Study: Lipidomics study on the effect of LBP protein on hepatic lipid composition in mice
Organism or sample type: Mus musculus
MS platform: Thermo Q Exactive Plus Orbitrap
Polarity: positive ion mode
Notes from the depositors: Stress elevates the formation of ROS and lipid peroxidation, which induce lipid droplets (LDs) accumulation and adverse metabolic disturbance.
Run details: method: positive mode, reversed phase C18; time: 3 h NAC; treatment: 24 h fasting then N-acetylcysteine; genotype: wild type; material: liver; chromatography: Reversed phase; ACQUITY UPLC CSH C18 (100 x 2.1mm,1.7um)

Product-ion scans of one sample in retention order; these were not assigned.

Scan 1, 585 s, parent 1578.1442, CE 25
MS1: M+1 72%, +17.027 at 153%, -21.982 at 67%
strong (>30%): 184.0728
medium (5-30%): 786.5988
weak (<5%): 86.0968 124.9996 184.1118 760.5819 810.6008

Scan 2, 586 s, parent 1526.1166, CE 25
strong (>30%): 184.0730
medium (5-30%): 734.5682
weak (<5%): 86.0968 124.9996 185.0760

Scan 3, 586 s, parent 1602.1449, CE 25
strong (>30%): 184.0729
medium (5-30%): 185.0762 810.5994 811.6023
weak (<5%): 86.0968 124.9997

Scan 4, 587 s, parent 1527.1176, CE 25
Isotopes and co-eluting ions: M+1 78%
strong (>30%): 184.0729
medium (5-30%): 185.0763 734.5684 735.5718
weak (<5%): 86.0968 124.9998

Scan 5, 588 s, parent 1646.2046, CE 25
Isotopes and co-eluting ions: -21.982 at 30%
strong (>30%): 184.0728
medium (5-30%): 810.5989 836.6141
weak (<5%): 86.0968 104.1071 124.9996 198.0885 1646.2079

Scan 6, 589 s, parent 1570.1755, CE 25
strong (>30%): 184.0728
medium (5-30%): 760.5832 810.5987 1570.1757
weak (<5%): 86.0967 124.9996 198.0885 651.5332

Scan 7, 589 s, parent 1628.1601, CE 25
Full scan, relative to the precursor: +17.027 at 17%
strong (>30%): 184.0728
medium (5-30%): 185.0760 836.6145 837.6177
weak (<5%): 86.0968 124.9997

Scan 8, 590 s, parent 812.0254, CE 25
strong (>30%): 184.0729
medium (5-30%): 185.0763
weak (<5%): 86.0968 124.9997

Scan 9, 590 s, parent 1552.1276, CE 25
strong (>30%): 184.0728
medium (5-30%): 760.5828
weak (<5%): 86.0968 124.9996

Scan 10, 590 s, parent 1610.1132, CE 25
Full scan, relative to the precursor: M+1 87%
strong (>30%): 651.5331 677.5489
medium (5-30%): 184.0729
weak (<5%): 75.2811 81.0703 91.0545 93.0701 95.0858 109.1012 354.2782

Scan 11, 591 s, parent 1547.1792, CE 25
strong (>30%): 184.0730
medium (5-30%): 185.0763 760.5841 761.5870 786.5994 787.6033 1547.1798
weak (<5%): 86.0968 124.9997 198.0886

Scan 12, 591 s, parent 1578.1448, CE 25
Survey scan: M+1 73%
strong (>30%): 184.0729
medium (5-30%): 786.5990
weak (<5%): 86.0968 124.9996
